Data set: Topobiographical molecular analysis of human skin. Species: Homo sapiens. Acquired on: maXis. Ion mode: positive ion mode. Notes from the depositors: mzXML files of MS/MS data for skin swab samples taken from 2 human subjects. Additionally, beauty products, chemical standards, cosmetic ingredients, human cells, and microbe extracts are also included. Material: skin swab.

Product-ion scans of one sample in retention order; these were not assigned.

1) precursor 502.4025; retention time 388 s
#m/z (Th) | rel_int [%]
121.063 | 7
133.087 | 8
165.088 | 7
177.112 | 11
183.124 | 5
209.113 | 7
221.139 | 7
244.036 | 5
247.204 | 5
265.157 | 7
291.231 | 10
292.235 | 11
315.175 | 6
359.206 | 60
360.208 | 10
361.221 | 7
373.247 | 5
485.347 | 100
486.353 | 18
487.350 | 7
499.381 | 8
500.376 | 5

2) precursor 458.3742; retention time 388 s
#m/z (Th) | rel_int [%]
106.051 | 7
121.069 | 18
133.085 | 11
136.926 | 7
151.074 | 7
161.128 | 7
177.086 | 7
177.111 | 9
189.093 | 10
197.993 | 7
210.110 | 8
227.124 | 8
291.229 | 19
315.180 | 100
316.183 | 21
335.256 | 8
369.165 | 9
414.360 | 7
441.322 | 45
442.327 | 11
443.329 | 9
456.332 | 10

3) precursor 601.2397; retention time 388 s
#m/z (Th) | rel_int [%]
105.035 | 47
133.087 | 73
144.083 | 57
177.123 | 45
188.108 | 47
210.113 | 47
221.134 | 61
232.135 | 47
252.169 | 45
308.204 | 49
320.694 | 51
332.232 | 45
342.765 | 67
364.784 | 47
375.205 | 47
457.752 | 49
502.811 | 49
503.322 | 47
593.909 | 94
594.421 | 100
596.399 | 47
598.398 | 47

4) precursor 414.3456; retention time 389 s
#m/z (Th) | rel_int [%]
91.056 | 4
103.051 | 5
105.037 | 5
115.055 | 4
121.064 | 4
125.094 | 4
133.088 | 8
165.087 | 9
177.093 | 4
177.112 | 7
193.924 | 4
204.238 | 5
209.115 | 9
247.207 | 5
271.155 | 100
272.155 | 13
300.252 | 4
335.275 | 4
395.268 | 5
396.159 | 4
397.293 | 23
398.302 | 7

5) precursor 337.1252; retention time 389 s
#m/z (Th) | rel_int [%]
151.099 | 80
177.862 | 76
209.132 | 80
317.208 | 100

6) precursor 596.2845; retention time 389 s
#m/z (Th) | rel_int [%]
105.034 | 41
106.035 | 6
132.064 | 4
133.085 | 5
135.083 | 7
149.060 | 64
150.066 | 4
163.076 | 100
164.080 | 7
165.082 | 5
193.085 | 32
194.090 | 5
221.118 | 29
222.121 | 7
297.237 | 5
309.202 | 8
341.102 | 39
342.105 | 7
343.096 | 5
369.132 | 12
399.146 | 6
400.145 | 5

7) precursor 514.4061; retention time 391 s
#m/z (Th) | rel_int [%]
133.084 | 38
177.110 | 26
221.139 | 22
245.139 | 28
265.163 | 26
414.762 | 42
415.263 | 33
429.317 | 42
446.263 | 20
477.358 | 20
497.316 | 27
505.867 | 100
506.358 | 53
506.659 | 20
506.865 | 31
507.366 | 26
508.331 | 28
508.830 | 39
510.852 | 32
512.326 | 28
512.390 | 25
512.824 | 47

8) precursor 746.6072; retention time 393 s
#m/z (Th) | rel_int [%]
95.085 | 14
125.096 | 14
133.087 | 14
135.078 | 14
141.068 | 14
181.120 | 14
197.144 | 14
211.106 | 14
265.159 | 14
281.180 | 15
291.114 | 14
404.244 | 15
437.250 | 14
483.367 | 100
484.375 | 86
485.374 | 24
657.390 | 16
685.257 | 14
685.428 | 20
729.536 | 41
730.536 | 28
744.545 | 15

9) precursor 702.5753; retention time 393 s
#m/z (Th) | rel_int [%]
105.034 | 18
117.087 | 23
141.096 | 22
163.075 | 18
177.112 | 20
184.102 | 20
309.196 | 24
316.178 | 21
323.838 | 25
338.139 | 25
365.140 | 27
403.349 | 19
427.138 | 19
459.280 | 20
460.000 | 19
525.943 | 21
540.376 | 19
655.928 | 22
683.499 | 24
685.507 | 100
686.507 | 62
700.525 | 26

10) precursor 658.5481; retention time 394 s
#m/z (Th) | rel_int [%]
133.087 | 24
145.020 | 24
175.103 | 24
177.112 | 50
211.146 | 26
221.138 | 33
267.174 | 26
275.168 | 24
294.220 | 26
315.290 | 40
320.765 | 25
365.134 | 49
366.137 | 34
397.249 | 38
415.251 | 33
451.313 | 39
482.392 | 62
500.398 | 44
641.489 | 100
642.483 | 84
643.506 | 39
656.486 | 27

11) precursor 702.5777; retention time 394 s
#m/z (Th) | rel_int [%]
105.035 | 45
121.103 | 39
127.049 | 39
133.087 | 37
163.072 | 45
173.154 | 65
185.131 | 37
223.133 | 39
240.105 | 53
241.110 | 43
247.143 | 51
271.205 | 49
315.287 | 39
321.114 | 41
388.205 | 43
421.358 | 39
427.143 | 39
427.235 | 37
685.508 | 100
686.518 | 69
699.481 | 53
700.441 | 57

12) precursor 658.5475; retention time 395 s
#m/z (Th) | rel_int [%]
118.096 | 34
133.088 | 43
166.077 | 30
177.111 | 55
221.143 | 29
240.117 | 30
249.185 | 27
263.159 | 29
368.049 | 27
380.213 | 28
389.228 | 28
431.296 | 38
459.278 | 43
460.278 | 27
469.316 | 40
498.192 | 30
500.384 | 33
607.442 | 27
639.428 | 44
641.481 | 100
642.484 | 95
648.409 | 40

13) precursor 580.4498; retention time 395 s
#m/z (Th) | rel_int [%]
102.066 | 29
105.035 | 31
123.085 | 34
131.069 | 49
133.080 | 39
177.111 | 29
267.170 | 26
279.134 | 26
318.240 | 32
359.318 | 32
361.127 | 100
386.187 | 29
407.143 | 31
449.786 | 32
463.247 | 34
472.799 | 49
561.049 | 28
563.394 | 35
571.904 | 70
572.401 | 55
572.903 | 31
577.415 | 38

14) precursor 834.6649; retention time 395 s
#m/z (Th) | rel_int [%]
110.104 | 54
135.115 | 54
155.074 | 54
244.142 | 100
281.193 | 54
353.212 | 59
365.134 | 54
371.162 | 54
371.230 | 57
392.105 | 54
429.152 | 57
441.258 | 59
479.750 | 65
536.271 | 54
617.227 | 59
648.277 | 57
659.334 | 54
675.973 | 62
751.535 | 57
769.744 | 57
817.582 | 73
832.583 | 92

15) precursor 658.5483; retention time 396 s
#m/z (Th) | rel_int [%]
133.086 | 23
143.103 | 8
165.058 | 8
177.112 | 21
195.081 | 11
221.143 | 14
227.133 | 20
245.134 | 9
309.192 | 8
315.289 | 10
316.291 | 10
371.191 | 9
372.234 | 10
415.254 | 12
459.283 | 22
562.407 | 19
596.006 | 9
641.481 | 100
642.485 | 40
643.482 | 11
651.901 | 9
656.451 | 13

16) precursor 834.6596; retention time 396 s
#m/z (Th) | rel_int [%]
101.060 | 24
117.093 | 25
127.151 | 20
133.086 | 67
151.091 | 22
177.111 | 40
184.077 | 23
224.093 | 23
238.880 | 22
239.151 | 25
262.318 | 23
265.162 | 46
291.196 | 22
293.187 | 20
317.179 | 20
319.911 | 20
346.249 | 22
488.301 | 21
693.457 | 25
766.334 | 23
817.591 | 100
832.590 | 32

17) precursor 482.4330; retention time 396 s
#m/z (Th) | rel_int [%]
127.148 | 8
133.084 | 17
135.083 | 6
149.104 | 7
166.095 | 7
177.112 | 35
178.119 | 7
199.127 | 7
201.178 | 7
216.054 | 6
221.135 | 14
283.173 | 35
284.182 | 16
315.289 | 8
353.221 | 6
384.234 | 6
384.737 | 9
415.244 | 7
463.354 | 6
465.381 | 100
466.382 | 22
479.219 | 6

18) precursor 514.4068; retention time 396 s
#m/z (Th) | rel_int [%]
133.085 | 12
134.086 | 8
177.113 | 11
199.122 | 13
208.109 | 7
301.218 | 7
387.796 | 8
397.275 | 8
406.251 | 8
414.760 | 11
415.261 | 7
417.747 | 12
481.350 | 7
497.877 | 7
505.864 | 100
506.360 | 40
506.869 | 12
507.366 | 10
507.872 | 10
508.338 | 22
508.839 | 16
512.413 | 15

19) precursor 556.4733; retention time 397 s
#m/z (Th) | rel_int [%]
133.087 | 25
134.089 | 11
169.192 | 7
177.111 | 11
183.205 | 8
213.223 | 8
221.140 | 7
257.246 | 17
258.245 | 6
265.165 | 7
301.276 | 13
345.302 | 8
371.230 | 28
397.242 | 8
451.362 | 6
458.785 | 15
459.294 | 6
539.416 | 100
540.422 | 19
541.422 | 13
549.891 | 8
550.390 | 13

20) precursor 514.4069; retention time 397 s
#m/z (Th) | rel_int [%]
115.074 | 7
134.091 | 6
177.116 | 9
221.143 | 8
289.169 | 8
315.287 | 6
321.756 | 6
406.243 | 10
414.760 | 6
415.262 | 10
417.241 | 14
496.386 | 7
497.352 | 7
505.862 | 100
506.366 | 53
506.864 | 17
508.339 | 35
508.840 | 12
509.341 | 9
511.348 | 10
511.416 | 6
512.416 | 39

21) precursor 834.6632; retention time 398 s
#m/z (Th) | rel_int [%]
105.071 | 33
113.131 | 33
133.083 | 64
149.065 | 34
191.107 | 57
217.136 | 36
227.130 | 34
255.072 | 39
283.261 | 34
291.050 | 36
301.214 | 38
309.181 | 38
311.255 | 34
320.922 | 33
332.156 | 34
347.133 | 33
351.209 | 34
360.789 | 38
794.906 | 34
817.583 | 43
818.601 | 100
832.582 | 43

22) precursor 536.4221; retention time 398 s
#m/z (Th) | rel_int [%]
133.087 | 36
177.113 | 32
200.134 | 19
221.140 | 30
275.216 | 20
301.272 | 28
302.287 | 18
339.716 | 19
362.229 | 18
371.231 | 53
435.224 | 19
436.777 | 31
494.825 | 22
498.165 | 18
527.875 | 100
528.374 | 68
528.871 | 64
530.352 | 29
530.854 | 41
531.351 | 37
533.396 | 36
534.352 | 27

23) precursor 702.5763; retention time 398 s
#m/z (Th) | rel_int [%]
93.070 | 9
133.086 | 31
175.099 | 9
177.112 | 20
265.158 | 14
353.219 | 16
362.237 | 11
365.134 | 13
387.230 | 10
503.308 | 10
504.313 | 11
516.240 | 9
587.418 | 16
605.426 | 75
606.426 | 36
607.426 | 11
683.473 | 10
685.512 | 100
686.516 | 38
687.522 | 13
700.515 | 12
701.033 | 10

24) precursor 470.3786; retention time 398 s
#m/z (Th) | rel_int [%]
133.087 | 17
201.167 | 5
221.146 | 7
254.145 | 10
257.246 | 9
283.173 | 6
362.218 | 7
370.737 | 7
373.214 | 11
451.362 | 80
452.364 | 32
453.326 | 7
453.366 | 11
453.825 | 7
461.838 | 73
462.339 | 43
462.840 | 18
463.338 | 6
464.317 | 42
464.815 | 17
465.824 | 9
468.389 | 100

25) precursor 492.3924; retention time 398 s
#m/z (Th) | rel_int [%]
133.086 | 25
177.114 | 13
211.161 | 8
221.139 | 10
231.124 | 8
257.250 | 10
276.164 | 8
301.271 | 9
327.199 | 33
374.312 | 8
384.744 | 12
392.750 | 23
393.245 | 15
395.223 | 18
395.735 | 13
483.852 | 100
484.349 | 75
484.853 | 35
485.343 | 12
486.326 | 46
486.835 | 11
490.325 | 13

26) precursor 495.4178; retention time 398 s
#m/z (Th) | rel_int [%]
113.132 | 15
133.087 | 100
169.195 | 20
177.112 | 54
188.102 | 28
199.129 | 16
210.115 | 29
221.142 | 25
222.135 | 16
232.127 | 18
239.152 | 15
243.148 | 19
254.144 | 17
257.250 | 31
271.260 | 18
301.272 | 19
327.201 | 44
384.234 | 31
395.223 | 47
396.229 | 20
484.353 | 15
486.325 | 26

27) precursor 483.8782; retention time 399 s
#m/z (Th) | rel_int [%]
103.041 | 13
133.086 | 18
193.136 | 10
217.113 | 11
265.159 | 9
276.876 | 9
283.177 | 15
295.688 | 13
310.327 | 9
315.294 | 10
339.717 | 12
384.237 | 28
385.311 | 11
392.748 | 31
393.239 | 14
395.219 | 9
395.731 | 15
449.317 | 13
465.379 | 100
466.381 | 48
481.216 | 10
482.322 | 14

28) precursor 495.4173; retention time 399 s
#m/z (Th) | rel_int [%]
117.093 | 13
133.086 | 100
166.089 | 20
169.193 | 17
177.111 | 80
188.103 | 28
195.120 | 13
210.118 | 24
221.137 | 47
232.127 | 20
257.247 | 28
271.266 | 19
283.185 | 15
295.233 | 13
301.270 | 16
327.202 | 14
384.233 | 17
392.755 | 18
393.254 | 15
395.224 | 43
483.860 | 23
486.325 | 28

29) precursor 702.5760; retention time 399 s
#m/z (Th) | rel_int [%]
133.086 | 42
163.070 | 13
177.114 | 32
183.213 | 14
221.136 | 16
245.109 | 12
265.167 | 25
271.146 | 13
313.219 | 12
337.100 | 20
359.325 | 13
365.139 | 25
422.743 | 16
460.282 | 12
503.300 | 13
587.412 | 23
605.426 | 48
606.429 | 50
635.378 | 15
649.421 | 16
685.508 | 100
686.519 | 54

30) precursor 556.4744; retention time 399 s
#m/z (Th) | rel_int [%]
137.136 | 10
158.973 | 9
161.123 | 10
163.113 | 10
177.113 | 37
197.135 | 10
221.138 | 18
249.050 | 9
265.164 | 11
283.961 | 10
301.271 | 16
324.279 | 10
328.193 | 10
371.227 | 20
457.794 | 10
458.786 | 10
539.415 | 100
540.421 | 28
541.358 | 12
541.412 | 14
553.427 | 11
554.458 | 16

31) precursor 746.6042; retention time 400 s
#m/z (Th) | rel_int [%]
116.965 | 18
133.085 | 86
144.071 | 20
191.017 | 19
221.136 | 26
271.259 | 40
283.174 | 18
397.251 | 31
398.262 | 22
442.257 | 28
465.372 | 21
471.162 | 19
485.297 | 23
547.333 | 24
631.457 | 22
649.450 | 100
649.548 | 21
650.450 | 26
685.504 | 22
729.536 | 88
730.537 | 47
731.543 | 19

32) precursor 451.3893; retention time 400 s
#m/z (Th) | rel_int [%]
117.094 | 25
133.087 | 51
166.091 | 27
177.112 | 79
178.122 | 26
199.123 | 37
221.139 | 36
257.248 | 44
265.165 | 30
283.176 | 60
301.273 | 26
340.213 | 43
351.197 | 46
351.700 | 41
352.204 | 26
362.222 | 35
439.822 | 45
440.326 | 71
440.827 | 35
442.304 | 100
442.804 | 91
448.342 | 61

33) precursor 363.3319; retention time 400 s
#m/z (Th) | rel_int [%]
105.036 | 9
107.068 | 14
127.145 | 10
133.086 | 47
134.088 | 12
136.115 | 6
151.094 | 7
163.075 | 12
164.077 | 19
169.197 | 19
177.110 | 41
178.114 | 7
195.123 | 100
196.126 | 13
198.128 | 7
208.058 | 7
226.131 | 8
257.250 | 10
258.251 | 9
301.271 | 14
302.683 | 7
353.197 | 7

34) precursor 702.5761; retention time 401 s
#m/z (Th) | rel_int [%]
117.091 | 10
133.085 | 14
161.116 | 19
177.112 | 26
183.212 | 12
221.137 | 16
227.232 | 17
265.166 | 18
267.180 | 11
271.263 | 11
283.267 | 27
309.181 | 11
315.291 | 10
337.105 | 12
413.190 | 15
465.380 | 11
503.298 | 28
543.250 | 10
553.430 | 9
685.514 | 100
686.518 | 26
687.512 | 23

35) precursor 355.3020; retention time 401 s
#m/z (Th) | rel_int [%]
113.974 | 45
120.061 | 39
140.992 | 41
295.278 | 39
297.249 | 41
298.251 | 45
313.292 | 100
319.239 | 41
353.264 | 63

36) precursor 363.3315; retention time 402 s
#m/z (Th) | rel_int [%]
105.031 | 65
106.037 | 34
107.069 | 29
127.148 | 42
133.086 | 100
151.094 | 95
163.076 | 86
164.078 | 26
165.089 | 35
169.192 | 85
170.199 | 29
177.111 | 74
195.123 | 100
221.140 | 31
243.091 | 20
257.246 | 95
275.261 | 34
320.199 | 35
325.193 | 28

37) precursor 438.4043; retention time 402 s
#m/z (Th) | rel_int [%]
127.143 | 6
133.085 | 20
141.167 | 6
151.094 | 9
177.108 | 12
178.117 | 5
181.042 | 5
183.210 | 14
195.128 | 6
199.124 | 6
201.164 | 5
202.959 | 5
203.126 | 5
221.140 | 9
239.149 | 80
240.155 | 13
241.153 | 6
270.133 | 6
271.264 | 10
421.353 | 100
422.355 | 19
423.364 | 6

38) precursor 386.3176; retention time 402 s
#m/z (Th) | rel_int [%]
107.072 | 87
111.080 | 25
123.067 | 35
187.021 | 36
195.125 | 33
289.276 | 72
290.277 | 25
333.207 | 29
333.283 | 33
366.293 | 27
369.121 | 17
384.243 | 100
384.740 | 25

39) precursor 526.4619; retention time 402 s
#m/z (Th) | rel_int [%]
117.092 | 4
133.085 | 21
134.091 | 4
175.097 | 3
177.113 | 23
183.213 | 7
199.129 | 5
221.138 | 8
227.238 | 4
239.148 | 5
265.164 | 6
272.266 | 4
283.178 | 3
315.290 | 8
327.200 | 45
328.204 | 7
329.206 | 4
421.348 | 4
509.405 | 100
510.407 | 31
511.413 | 9
523.349 | 3

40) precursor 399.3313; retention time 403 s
#m/z (Th) | rel_int [%]
119.086 | 54
129.067 | 35
143.106 | 32
177.110 | 34
178.125 | 37
195.122 | 37
196.126 | 35
236.052 | 32
370.705 | 37
374.985 | 29
378.295 | 29
397.292 | 100

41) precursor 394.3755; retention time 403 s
#m/z (Th) | rel_int [%]
102.064 | 7
105.067 | 8
121.101 | 7
125.134 | 7
133.085 | 26
142.088 | 6
151.096 | 14
167.034 | 7
177.111 | 10
178.115 | 7
183.212 | 8
195.123 | 88
196.127 | 10
199.128 | 7
282.987 | 7
325.203 | 14
376.314 | 8
377.191 | 7
377.325 | 100
378.328 | 27
379.327 | 9
392.242 | 8

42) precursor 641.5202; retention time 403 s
#m/z (Th) | rel_int [%]
133.086 | 38
146.097 | 9
177.111 | 49
178.116 | 14
183.211 | 23
221.136 | 33
239.141 | 16
265.170 | 11
315.282 | 18
325.199 | 80
326.202 | 17
327.200 | 15
337.103 | 100
338.108 | 15
341.171 | 39
341.262 | 14
342.173 | 12
343.172 | 18
353.208 | 13
459.276 | 27
460.282 | 11
639.430 | 10

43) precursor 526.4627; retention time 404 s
#m/z (Th) | rel_int [%]
133.087 | 27
177.113 | 15
179.129 | 3
181.203 | 3
183.209 | 10
184.218 | 5
221.139 | 9
239.146 | 8
240.148 | 3
266.176 | 4
271.264 | 6
283.176 | 7
315.291 | 9
316.292 | 4
327.202 | 56
328.207 | 13
475.345 | 3
494.312 | 4
509.405 | 100
510.405 | 28
511.411 | 5
512.406 | 4

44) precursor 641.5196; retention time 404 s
#m/z (Th) | rel_int [%]
113.129 | 9
133.087 | 36
161.121 | 9
177.112 | 24
183.213 | 18
186.011 | 9
221.136 | 13
251.197 | 8
265.162 | 10
271.269 | 12
283.264 | 15
315.288 | 15
316.300 | 12
325.199 | 100
326.204 | 13
327.203 | 10
337.104 | 72
338.106 | 18
341.169 | 10
371.223 | 8
413.749 | 9
459.275 | 32

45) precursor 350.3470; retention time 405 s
#m/z (Th) | rel_int [%]
125.134 | 6
127.147 | 6
130.999 | 14
133.089 | 12
136.127 | 6
141.160 | 7
142.939 | 6
149.007 | 7
151.097 | 100
152.100 | 7
159.116 | 6
163.148 | 6
174.984 | 6
183.210 | 8
200.013 | 7
225.211 | 6
229.040 | 6
252.200 | 7
266.151 | 6
310.179 | 7
333.299 | 40
334.303 | 22

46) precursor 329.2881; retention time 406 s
#m/z (Th) | rel_int [%]
99.081 | 9
107.085 | 9
109.103 | 15
113.093 | 7
121.100 | 26
122.099 | 7
123.117 | 16
124.117 | 9
135.117 | 39
136.121 | 11
137.131 | 17
139.114 | 11
149.059 | 31
149.133 | 23
163.148 | 16
177.165 | 8
219.209 | 90
220.213 | 30
237.221 | 100
238.227 | 9
255.233 | 18
311.257 | 47

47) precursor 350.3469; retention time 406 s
#m/z (Th) | rel_int [%]
107.069 | 3
119.071 | 4
121.099 | 4
122.072 | 4
127.149 | 5
128.150 | 4
133.087 | 9
151.097 | 100
152.101 | 3
183.211 | 9
195.092 | 4
221.982 | 4
239.220 | 4
250.064 | 4
251.210 | 6
333.299 | 7
334.308 | 14
348.235 | 5
348.739 | 5

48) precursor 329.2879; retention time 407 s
#m/z (Th) | rel_int [%]
95.084 | 14
97.064 | 8
107.085 | 9
111.080 | 6
111.120 | 6
115.076 | 11
121.101 | 33
124.124 | 6
135.116 | 23
137.132 | 12
149.062 | 29
149.133 | 11
155.140 | 8
157.126 | 6
219.211 | 100
220.215 | 19
237.220 | 85
238.225 | 12
239.289 | 7
255.233 | 16
311.259 | 40
312.262 | 7

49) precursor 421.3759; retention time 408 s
#m/z (Th) | rel_int [%]
129.017 | 23
133.087 | 54
134.093 | 6
139.002 | 7
157.013 | 11
163.110 | 7
169.083 | 7
177.111 | 30
183.210 | 10
185.081 | 17
195.126 | 12
213.076 | 9
217.031 | 26
239.149 | 100
240.151 | 19
259.152 | 21
260.156 | 11
271.263 | 10
273.094 | 8
287.149 | 9
361.219 | 13
397.196 | 7

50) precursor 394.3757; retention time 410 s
#m/z (Th) | rel_int [%]
113.131 | 3
127.147 | 4
133.085 | 21
151.094 | 5
177.112 | 11
183.212 | 3
195.123 | 100
196.126 | 17
353.172 | 5
377.326 | 67
378.331 | 14
379.339 | 4

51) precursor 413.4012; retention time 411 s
#m/z (Th) | rel_int [%]
101.062 | 23
107.046 | 21
107.090 | 21
118.947 | 25
121.099 | 21
145.123 | 20
155.143 | 20
159.115 | 43
161.132 | 20
189.129 | 23
197.060 | 25
213.162 | 32
221.225 | 53
247.211 | 22
255.211 | 35
286.263 | 22
315.306 | 25
320.267 | 27
330.321 | 21
395.365 | 100
396.370 | 69
411.232 | 22

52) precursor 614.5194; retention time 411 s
#m/z (Th) | rel_int [%]
113.131 | 5
133.086 | 20
141.112 | 7
177.114 | 12
183.210 | 8
227.239 | 8
265.162 | 5
271.259 | 7
309.193 | 7
315.283 | 8
316.292 | 5
327.200 | 7
371.230 | 5
397.246 | 6
415.255 | 30
416.264 | 13
417.254 | 5
509.407 | 5
553.439 | 6
597.455 | 100
598.462 | 46
599.457 | 9

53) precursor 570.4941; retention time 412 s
#m/z (Th) | rel_int [%]
127.145 | 3
133.085 | 14
177.112 | 23
221.136 | 10
227.238 | 6
265.163 | 9
271.262 | 13
272.267 | 4
283.175 | 6
309.188 | 5
315.287 | 10
327.200 | 7
353.218 | 5
354.216 | 4
371.227 | 63
372.231 | 11
465.379 | 6
553.431 | 100
554.435 | 42
555.438 | 6
556.435 | 4

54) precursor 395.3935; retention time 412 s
#m/z (Th) | rel_int [%]
113.097 | 4
133.086 | 14
135.115 | 4
141.110 | 4
141.162 | 6
145.099 | 7
151.095 | 10
152.097 | 4
159.113 | 6
164.150 | 4
177.114 | 12
195.122 | 100
196.125 | 15
197.130 | 4
199.075 | 4
259.249 | 4
289.312 | 5
314.296 | 4
353.170 | 7
377.326 | 40
378.329 | 17
392.794 | 4

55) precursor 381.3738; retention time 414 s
#m/z (Th) | rel_int [%]
105.066 | 64
107.085 | 96
111.122 | 51
113.084 | 51
133.104 | 47
141.113 | 47
142.944 | 51
143.081 | 53
145.103 | 100
148.122 | 47
149.133 | 77
154.078 | 51
157.098 | 68
159.117 | 68
173.133 | 85
195.124 | 47
214.035 | 49
247.236 | 53
261.262 | 72
271.238 | 47
282.247 | 85
313.291 | 49

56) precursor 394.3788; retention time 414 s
#m/z (Th) | rel_int [%]
133.086 | 11
151.095 | 7
177.114 | 7
195.122 | 100
196.124 | 15
197.127 | 3
377.327 | 37
378.330 | 8
379.331 | 4

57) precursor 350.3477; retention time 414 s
#m/z (Th) | rel_int [%]
107.071 | 4
119.086 | 4
127.146 | 9
133.085 | 20
134.089 | 3
135.087 | 4
150.981 | 4
151.096 | 100
152.100 | 12
183.212 | 5
302.181 | 4
326.060 | 4
331.260 | 4
333.297 | 23
334.301 | 7

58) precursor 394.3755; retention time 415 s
#m/z (Th) | rel_int [%]
133.085 | 23
151.097 | 3
177.113 | 13
183.211 | 4
195.122 | 100
196.127 | 10
271.262 | 3
353.173 | 4
377.326 | 71
378.329 | 17
379.336 | 4

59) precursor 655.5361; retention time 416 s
#m/z (Th) | rel_int [%]
107.083 | 19
113.057 | 23
126.103 | 29
151.111 | 22
173.153 | 63
174.158 | 30
177.110 | 26
221.138 | 22
231.192 | 35
241.190 | 23
309.183 | 20
311.254 | 51
337.107 | 31
353.205 | 20
365.139 | 91
366.136 | 46
369.221 | 22
397.261 | 23
503.295 | 21
637.424 | 23
641.483 | 100
642.489 | 44

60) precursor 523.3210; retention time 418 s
#m/z (Th) | rel_int [%]
178.117 | 3
221.131 | 3
255.230 | 3
327.199 | 23
443.335 | 100
444.338 | 33
445.340 | 6
509.403 | 21
510.398 | 4
521.213 | 7

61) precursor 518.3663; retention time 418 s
#m/z (Th) | rel_int [%]
141.019 | 5
142.942 | 4
145.065 | 5
217.163 | 5
239.147 | 5
287.122 | 5
287.162 | 4
371.298 | 4
387.254 | 4
421.352 | 100
422.350 | 20
423.258 | 4
423.362 | 4
438.376 | 33
439.383 | 7
443.322 | 6
465.367 | 4
500.426 | 5
501.289 | 5
515.269 | 5
515.363 | 10
516.374 | 6

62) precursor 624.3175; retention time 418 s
#m/z (Th) | rel_int [%]
104.107 | 5
105.033 | 36
163.075 | 100
164.077 | 15
177.115 | 5
183.137 | 5
192.176 | 5
204.102 | 5
213.170 | 5
221.116 | 15
242.182 | 5
312.023 | 5
367.333 | 5
369.134 | 26
370.138 | 6
371.103 | 5
427.176 | 8
428.178 | 6
546.382 | 5
607.258 | 5
621.446 | 6
622.295 | 5

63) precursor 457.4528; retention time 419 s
#m/z (Th) | rel_int [%]
95.084 | 11
109.100 | 8
110.102 | 10
113.961 | 7
137.131 | 12
138.138 | 8
159.138 | 10
211.206 | 91
212.209 | 11
229.215 | 100
239.095 | 8
247.224 | 12
263.169 | 9
295.191 | 9
337.277 | 8
339.244 | 9
339.281 | 8
382.274 | 8
415.180 | 8
443.311 | 8
455.192 | 11
455.304 | 15
